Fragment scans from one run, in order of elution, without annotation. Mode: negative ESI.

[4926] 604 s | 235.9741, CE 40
>50%: 59.0140. <10%: 191.9846; 235.9743; 208.9510; 60.0175.

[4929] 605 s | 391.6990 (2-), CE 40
>50%: 391.6962. 10-50%: 259.9477; 652.3870; 139.1325; 760.4310; 107.9049; 209.0985; 149.1252; 211.5677; 55.0262.

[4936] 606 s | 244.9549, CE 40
>50%: 142.9252; 244.9551. <10%: 143.9253; 141.9291; 101.1399; 88.0378; 151.9524.

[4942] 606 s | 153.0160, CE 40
>50%: 133.0097. 10-50%: 153.0166. <10%: 67.0495; 79.4667.

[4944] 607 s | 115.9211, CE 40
>50%: 115.9210. 10-50%: 99.9261. <10%: 100.9263; 99.9060.

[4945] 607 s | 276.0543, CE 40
>50%: 131.0142; 130.0176; 145.0297; 276.0551. 10-50%: 144.0333; 232.0484; 172.9499; 171.0846; 113.8501; 116.0037.

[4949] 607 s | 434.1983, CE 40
>50%: 434.1951; 143.0463; 272.0894. 10-50%: 426.4273; 65.0428.

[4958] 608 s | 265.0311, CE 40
>50%: 133.0096; 142.9251. 10-50%: 131.0139; 265.0321; 254.8457; 61.0023; 160.9638.

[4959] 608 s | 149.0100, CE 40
>50%: 149.0096. 10-50%: 80.7902; 50.2442; 87.4334.

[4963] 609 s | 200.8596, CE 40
>50%: 99.9261; 200.8596. <10%: 59.0141; 100.9263; 99.9472.

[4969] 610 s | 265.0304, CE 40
>50%: 133.0098; 142.9254. 10-50%: 265.0316; 131.0140; 221.0220.

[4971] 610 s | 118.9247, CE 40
>50%: 118.9247. <10%: 101.9241; 99.9261; 101.9308.

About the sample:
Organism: Mus musculus
MS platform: Thermo Q Exactive HF hybrid Orbitrap
Genotype: FMR1 knockout
Material: anterior cingulate cortex
This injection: treatment: KO
Study: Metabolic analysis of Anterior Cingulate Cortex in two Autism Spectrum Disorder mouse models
